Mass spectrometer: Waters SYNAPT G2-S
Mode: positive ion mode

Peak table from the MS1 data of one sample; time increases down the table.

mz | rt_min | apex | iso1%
145.956 | 8.33 | 2.9e2 | -
135.970 | 8.33 | 2.6e2 | -
286.310 | 8.41 | 1.7e3 | -
200.201 | 8.41 | 7.4e2 | -
329.209 | 8.41 | 6.3e2 | -
134.068 | 8.41 | 5.8e2 | -
116.972 | 8.41 | 3.9e2 | -
291.194 | 8.41 | 2.8e2 | -
251.162 | 8.41 | 2.6e2 | -
393.223 | 8.47 | 1.1e3 | -
436.345 | 8.47 | 7.5e2 | -
104.955 | 8.47 | 3.0e2 | -
182.962 | 8.47 | 2.9e2 | -
263.199 | 8.55 | 5.7e2 | -
215.889 | 8.55 | 4.0e2 | -
142.983 | 8.55 | 3.5e2 | -
215.089 | 8.55 | 1.8e2 | -
124.965 | 8.60 | 2.0e3 | -
132.056 | 8.60 | 3.7e2 | -
105.033 | 8.66 | 5.6e2 | -
313.235 | 8.74 | 1.5e3 | -
165.991 | 8.74 | 7.8e2 | -
243.884 | 8.74 | 6.3e2 | -
167.987 | 8.74 | 5.1e2 | -
133.975 | 8.74 | 3.8e2 | -
141.984 | 8.80 | 2.5e3 | -
133.064 | 8.80 | 1.7e3 | -
271.153 | 8.80 | 9.7e2 | -
383.308 | 8.80 | 6.2e2 | -
195.088 | 8.80 | 2.6e2 | -
149.024 | 8.88 | 1.7e3 | -
277.217 | 8.88 | 5.3e2 | -
279.192 | 8.88 | 5.1e2 | -
245.879 | 8.88 | 3.2e2 | -
120.081 | 8.88 | 2.8e2 | -
277.212 | 8.93 | 7.2e2 | -
508.383 | 9.01 | 7.6e2 | -
333.149 | 9.01 | 2.6e2 | -
226.159 | 9.07 | 2.0e3 | -
678.478 | 9.07 | 1.8e3 | -
327.251 | 9.07 | 1.5e3 | -
321.240 | 9.07 | 1.1e3 | -
345.237 | 9.07 | 8.8e2 | -
291.227 | 9.07 | 8.6e2 | -
174.090 | 9.07 | 4.3e2 | -
283.224 | 9.13 | 1.9e3 | -
550.431 | 9.13 | 1.8e3 | 48
391.224 | 9.13 | 1.5e3 | -
126.961 | 9.13 | 1.1e3 | -
156.042 | 9.13 | 5.1e2 | -
319.226 | 9.13 | 4.5e2 | -
577.365 | 9.21 | 3.1e2 | -
350.266 | 9.27 | 1.9e3 | -
181.073 | 9.27 | 6.0e2 | -
343.076 | 9.27 | 4.5e2 | -
327.100 | 9.35 | 1.6e3 | -
305.244 | 9.35 | 1.0e3 | -
443.298 | 9.35 | 6.4e2 | -
575.409 | 9.35 | 5.7e2 | -
579.258 | 9.35 | 2.6e2 | -
343.132 | 9.40 | 1.6e3 | 26
491.298 | 9.40 | 1.4e3 | -
533.343 | 9.40 | 1.0e3 | -
359.105 | 9.40 | 7.8e2 | -
622.470 | 9.40 | 6.5e2 | -
242.847 | 9.40 | 4.7e2 | -
104.071 | 9.40 | 4.1e2 | -
493.226 | 9.40 | 4.0e2 | -
332.334 | 9.40 | 3.7e2 | -
187.145 | 9.40 | 2.7e2 | -
447.270 | 9.48 | 2.3e3 | -
187.126 | 9.48 | 1.2e3 | -
138.055 | 9.48 | 8.0e2 | -
414.269 | 9.48 | 5.5e2 | -
136.049 | 9.48 | 4.8e2 | -
685.203 | 9.48 | 4.8e2 | -
229.068 | 9.48 | 4.5e2 | -
284.814 | 9.48 | 4.4e2 | -
151.098 | 9.48 | 4.4e2 | -
443.183 | 9.48 | 3.8e2 | -
365.104 | 9.48 | 3.7e2 | -
362.762 | 9.48 | 3.6e2 | -
663.453 | 9.48 | 2.8e2 | -
445.167 | 9.54 | 1.4e3 | -
319.260 | 9.54 | 9.3e2 | -
705.131 | 9.54 | 8.9e2 | 46
233.078 | 9.54 | 7.4e2 | -
185.115 | 9.54 | 6.6e2 | -
136.022 | 9.54 | 6.0e2 | -
449.196 | 9.54 | 6.0e2 | -
252.877 | 9.54 | 5.8e2 | -
664.513 | 9.54 | 5.2e2 | -
152.022 | 9.54 | 4.8e2 | -
441.295 | 9.54 | 4.4e2 | -
352.101 | 9.54 | 3.8e2 | -
489.195 | 9.54 | 3.7e2 | -
181.095 | 9.54 | 3.5e2 | -
185.889 | 9.54 | 2.9e2 | -
753.350 | 9.54 | 2.3e2 | -
371.255 | 9.60 | 2.5e3 | -
184.889 | 9.60 | 2.1e3 | -
373.232 | 9.60 | 1.5e3 | -
114.067 | 9.60 | 1.5e3 | -
471.325 | 9.60 | 1.2e3 | -
389.206 | 9.60 | 7.8e2 | -
213.146 | 9.60 | 7.1e2 | -
398.241 | 9.60 | 7.0e2 | -
320.864 | 9.60 | 6.0e2 | -
684.201 | 9.60 | 5.8e2 | -
284.820 | 9.60 | 5.3e2 | -
336.836 | 9.60 | 4.6e2 | -
201.112 | 9.60 | 4.4e2 | -
160.097 | 9.60 | 4.1e2 | -
132.078 | 9.60 | 3.8e2 | -
274.098 | 9.60 | 3.3e2 | -
150.978 | 9.60 | 2.8e2 | -
360.362 | 9.60 | 2.1e2 | -
171.150 | 9.68 | 1.7e3 | -
503.334 | 9.68 | 1.4e3 | -
459.309 | 9.68 | 9.5e2 | -
427.302 | 9.68 | 9.3e2 | -
352.803 | 9.68 | 5.9e2 | -
333.151 | 9.68 | 5.2e2 | -
216.923 | 9.68 | 5.1e2 | -
489.189 | 9.68 | 5.0e2 | -
114.092 | 9.68 | 4.4e2 | -
339.250 | 9.68 | 4.4e2 | -
229.071 | 9.68 | 4.4e2 | -
195.123 | 9.68 | 3.6e2 | -
258.822 | 9.68 | 3.5e2 | -
725.294 | 9.68 | 3.1e2 | -
282.279 | 9.74 | 1.7e3 | -
270.279 | 9.74 | 1.6e3 | -
216.837 | 9.74 | 1.2e3 | -
413.288 | 9.74 | 9.2e2 | -
332.331 | 9.74 | 7.1e2 | -
220.112 | 9.74 | 6.8e2 | -
609.360 | 9.74 | 6.2e2 | -
240.004 | 9.74 | 5.6e2 | -
368.776 | 9.74 | 5.1e2 | -
177.113 | 9.74 | 5.0e2 | -
333.277 | 9.74 | 4.9e2 | -
193.131 | 9.74 | 4.8e2 | -
285.203 | 9.74 | 4.7e2 | -
316.761 | 9.74 | 4.3e2 | -
488.781 | 9.74 | 3.5e2 | -
280.094 | 9.74 | 3.5e2 | -
556.768 | 9.74 | 3.5e2 | -
229.104 | 9.74 | 2.9e2 | -
200.863 | 9.82 | 1.6e3 | -
360.243 | 9.82 | 1.2e3 | -
383.276 | 9.82 | 1.1e3 | -
268.850 | 9.82 | 7.5e2 | -
301.162 | 9.82 | 6.2e2 | -
134.071 | 9.82 | 4.9e2 | -
327.382 | 9.82 | 4.0e2 | -
509.200 | 9.82 | 4.0e2 | -
190.135 | 9.82 | 3.9e2 | -
153.066 | 9.82 | 3.7e2 | -
362.151 | 9.82 | 3.3e2 | -
530.849 | 9.82 | 3.3e2 | -
631.273 | 9.82 | 3.0e2 | -
191.131 | 9.82 | 3.0e2 | -
206.875 | 9.82 | 2.9e2 | -
134.097 | 9.82 | 2.3e2 | -
162.113 | 9.82 | 2.3e2 | -
405.172 | 9.88 | 1.0e3 | -
382.315 | 9.88 | 5.4e2 | -
350.254 | 9.88 | 4.7e2 | -
354.284 | 9.88 | 4.6e2 | -
401.144 | 9.88 | 4.3e2 | -
621.271 | 9.88 | 4.1e2 | -
302.078 | 9.88 | 4.0e2 | -
165.139 | 9.88 | 3.7e2 | -
300.787 | 9.88 | 3.7e2 | -
222.850 | 9.88 | 3.4e2 | -
366.241 | 9.88 | 3.0e2 | -
177.139 | 9.88 | 2.8e2 | -
414.215 | 9.88 | 2.3e2 | -
457.350 | 9.96 | 2.1e3 | -
232.811 | 9.96 | 5.7e2 | -
231.121 | 9.96 | 5.4e2 | -
234.894 | 9.96 | 3.4e2 | -
504.753 | 9.96 | 3.1e2 | -
294.938 | 9.96 | 2.8e2 | -
546.827 | 10.01 | 1.2e3 | -
224.030 | 10.01 | 1.0e3 | -
261.110 | 10.01 | 9.8e2 | -
215.089 | 10.01 | 6.4e2 | -
337.105 | 10.01 | 6.4e2 | -
347.292 | 10.01 | 5.4e2 | -
192.114 | 10.01 | 3.8e2 | -
207.125 | 10.01 | 3.6e2 | -
359.204 | 10.01 | 3.4e2 | -
305.157 | 10.01 | 3.4e2 | -
357.118 | 10.01 | 2.4e2 | -
301.075 | 10.07 | 2.1e3 | -
289.123 | 10.07 | 2.1e3 | -
377.208 | 10.07 | 1.9e3 | -
176.119 | 10.07 | 9.5e2 | -
472.807 | 10.07 | 5.8e2 | -
189.114 | 10.07 | 5.6e2 | -
216.128 | 10.07 | 4.4e2 | -
126.087 | 10.07 | 2.7e2 | -
587.249 | 10.07 | 2.7e2 | -
182.190 | 10.07 | 2.1e2 | -
361.146 | 10.15 | 1.6e3 | -
279.093 | 10.15 | 1.6e3 | -
230.142 | 10.15 | 8.3e2 | -
609.262 | 10.15 | 5.4e2 | -
303.105 | 10.15 | 5.2e2 | -
577.246 | 10.15 | 4.4e2 | -
457.270 | 10.15 | 4.3e2 | -
193.133 | 10.15 | 4.2e2 | -
175.133 | 10.15 | 3.9e2 | -
194.129 | 10.15 | 3.8e2 | -
221.164 | 10.15 | 3.7e2 | -
385.234 | 10.21 | 1.6e3 | -
284.293 | 10.21 | 6.5e2 | -
382.317 | 10.21 | 5.7e2 | -
220.113 | 10.21 | 5.6e2 | -
130.065 | 10.21 | 4.7e2 | -
478.840 | 10.21 | 4.0e2 | -
598.833 | 10.21 | 3.7e2 | -
180.114 | 10.21 | 3.4e2 | -
277.105 | 10.21 | 2.7e2 | -
399.246 | 10.21 | 2.3e2 | -
462.860 | 10.29 | 1.2e3 | -
201.074 | 10.29 | 8.9e2 | -
207.111 | 10.29 | 7.8e2 | -
255.120 | 10.29 | 4.9e2 | -
161.108 | 10.29 | 4.3e2 | -
178.134 | 10.29 | 4.0e2 | -
179.119 | 10.29 | 3.8e2 | -
637.245 | 10.29 | 3.5e2 | -
273.094 | 10.34 | 2.0e3 | -
257.136 | 10.34 | 1.2e3 | -
163.098 | 10.34 | 7.3e2 | -
247.166 | 10.34 | 5.0e2 | -
336.839 | 10.34 | 4.8e2 | -
239.089 | 10.34 | 4.7e2 | -
134.072 | 10.34 | 3.9e2 | -
505.167 | 10.34 | 3.6e2 | -
304.299 | 10.34 | 3.2e2 | -
179.130 | 10.34 | 2.9e2 | -
287.147 | 10.34 | 2.6e2 | -
286.952 | 10.34 | 2.3e2 | -
299.183 | 10.34 | 1.6e2 | -
182.058 | 10.42 | 1.3e3 | -
174.128 | 10.42 | 1.0e3 | -
430.913 | 10.42 | 8.9e2 | -
310.912 | 10.42 | 7.2e2 | -
271.187 | 10.42 | 7.0e2 | -
137.071 | 10.42 | 6.4e2 | -
230.248 | 10.42 | 6.3e2 | -
260.897 | 10.42 | 5.0e2 | -
533.219 | 10.42 | 3.3e2 | -
313.233 | 10.42 | 3.1e2 | -
343.172 | 10.42 | 2.9e2 | -
218.142 | 10.42 | 1.7e2 | -
243.120 | 10.48 | 8.2e2 | -
112.896 | 10.48 | 7.5e2 | -
421.143 | 10.48 | 7.1e2 | -
498.899 | 10.48 | 3.5e2 | -
420.883 | 10.48 | 3.1e2 | -
566.886 | 10.48 | 2.7e2 | -
520.817 | 10.48 | 2.4e2 | -
121.040 | 10.48 | 2.2e2 | -
181.115 | 10.54 | 5.2e2 | -
167.082 | 10.54 | 4.9e2 | -
361.245 | 10.54 | 4.5e2 | -
436.856 | 10.54 | 4.3e2 | -
227.126 | 10.54 | 4.1e2 | -
414.214 | 10.54 | 3.6e2 | -
234.893 | 10.54 | 3.4e2 | -
766.748 | 10.54 | 3.2e2 | -
274.171 | 10.54 | 2.7e2 | -
187.095 | 10.62 | 6.6e2 | -
452.834 | 10.62 | 4.2e2 | -
151.097 | 10.62 | 3.4e2 | -
236.164 | 10.62 | 3.0e2 | -
126.078 | 10.62 | 3.0e2 | -
834.736 | 10.62 | 2.9e2 | -
110.060 | 10.62 | 2.8e2 | -
461.143 | 10.62 | 2.5e2 | -
151.123 | 10.67 | 5.2e2 | -
229.068 | 10.67 | 5.2e2 | -
285.204 | 10.67 | 4.9e2 | -
167.091 | 10.67 | 3.3e2 | -
192.151 | 10.67 | 3.3e2 | -
593.217 | 10.67 | 3.2e2 | -
126.087 | 10.67 | 2.5e2 | -
359.203 | 10.67 | 2.3e2 | -
553.379 | 10.75 | 1.6e3 | -
261.131 | 10.75 | 8.3e2 | -
335.127 | 10.75 | 6.0e2 | -
250.868 | 10.75 | 4.3e2 | -
452.830 | 10.75 | 3.6e2 | -
305.154 | 10.75 | 3.6e2 | -
181.109 | 10.75 | 3.4e2 | -
175.098 | 10.75 | 2.9e2 | -
164.107 | 10.75 | 2.7e2 | -
259.079 | 10.75 | 2.7e2 | -
152.083 | 10.75 | 1.7e2 | -
638.216 | 10.81 | 1.6e3 | -
639.216 | 10.81 | 1.2e3 | -
199.181 | 10.81 | 1.2e3 | -
280.097 | 10.81 | 4.4e2 | -
135.003 | 10.81 | 3.9e2 | -
132.080 | 10.81 | 3.6e2 | -
401.140 | 10.81 | 2.9e2 | -
327.380 | 10.81 | 1.9e2 | -
478.833 | 10.89 | 7.4e2 | -
550.630 | 10.89 | 4.0e2 | -
274.096 | 10.89 | 3.3e2 | -
449.193 | 10.89 | 3.1e2 | -
189.111 | 10.89 | 3.0e2 | -
454.831 | 10.89 | 3.0e2 | -
609.258 | 10.89 | 2.5e2 | -
141.102 | 10.89 | 2.4e2 | -
257.100 | 10.89 | 2.4e2 | -
207.126 | 10.89 | 2.4e2 | -
441.296 | 10.95 | 2.4e3 | 21
213.146 | 10.95 | 7.3e2 | -
802.794 | 10.95 | 4.8e2 | -
734.807 | 10.95 | 4.7e2 | -
189.052 | 10.95 | 3.7e2 | -
135.092 | 10.95 | 3.6e2 | -
195.124 | 10.95 | 3.3e2 | -
818.761 | 10.95 | 3.1e2 | -
480.831 | 10.95 | 2.9e2 | -
177.116 | 10.95 | 2.7e2 | -
241.175 | 10.95 | 2.7e2 | -
844.780 | 10.95 | 2.6e2 | -
750.772 | 10.95 | 2.3e2 | -
189.139 | 10.95 | 2.1e2 | -
149.071 | 10.95 | 1.7e2 | -
367.152 | 11.00 | 5.0e2 | -
218.108 | 11.00 | 4.7e2 | -
718.836 | 11.00 | 4.5e2 | -
167.118 | 11.00 | 3.8e2 | -
244.923 | 11.00 | 3.5e2 | -
786.819 | 11.00 | 3.4e2 | -
383.122 | 11.00 | 3.0e2 | -
172.153 | 11.00 | 2.8e2 | -
267.100 | 11.00 | 2.5e2 | -
438.858 | 11.00 | 1.6e2 | -
273.167 | 11.08 | 1.9e3 | -
224.030 | 11.08 | 6.2e2 | -
342.859 | 11.08 | 4.5e2 | -
153.114 | 11.08 | 3.7e2 | -
356.189 | 11.08 | 2.6e2 | -
156.080 | 11.08 | 2.2e2 | -
187.143 | 11.08 | 2.2e2 | -
255.977 | 11.08 | 2.1e2 | -
684.791 | 11.08 | 2.0e2 | -
329.229 | 11.08 | 1.8e2 | -
230.146 | 11.14 | 5.9e2 | -
532.851 | 11.14 | 4.1e2 | -
234.896 | 11.14 | 3.6e2 | -
204.123 | 11.14 | 3.5e2 | -
241.178 | 11.14 | 3.1e2 | -
420.883 | 11.14 | 2.7e2 | -
445.165 | 11.14 | 2.5e2 | -
205.145 | 11.14 | 2.1e2 | -
611.417 | 11.22 | 6.2e2 | -
206.886 | 11.22 | 3.3e2 | -
588.808 | 11.22 | 3.0e2 | -
400.817 | 11.22 | 2.7e2 | -
126.066 | 11.22 | 2.6e2 | -
285.131 | 11.27 | 3.4e2 | -
329.192 | 11.27 | 3.4e2 | -
436.861 | 11.27 | 3.3e2 | -
251.046 | 11.27 | 2.7e2 | -
255.117 | 11.27 | 2.2e2 | -
663.452 | 11.35 | 1.5e3 | -
180.112 | 11.35 | 3.2e2 | -
164.129 | 11.35 | 3.1e2 | -
284.333 | 11.35 | 2.5e2 | -
504.847 | 11.35 | 2.5e2 | -
705.129 | 11.35 | 2.5e2 | -
294.941 | 11.35 | 2.4e2 | -
400.215 | 11.35 | 2.3e2 | -
817.664 | 11.35 | 2.3e2 | -
350.256 | 11.35 | 2.3e2 | -
181.133 | 11.35 | 1.8e2 | -
377.178 | 11.41 | 3.3e2 | -
449.202 | 11.41 | 2.8e2 | -
126.078 | 11.41 | 2.2e2 | -
153.068 | 11.41 | 1.7e2 | -
354.284 | 11.47 | 6.4e2 | -
331.208 | 11.47 | 6.2e2 | -
245.137 | 11.47 | 4.3e2 | -
391.155 | 11.47 | 3.1e2 | -
845.712 | 11.47 | 2.9e2 | -
304.298 | 11.47 | 2.8e2 | -
533.218 | 11.47 | 2.5e2 | -
206.130 | 11.47 | 2.3e2 | -
111.067 | 11.47 | 2.3e2 | -
139.915 | 11.47 | 2.0e2 | -
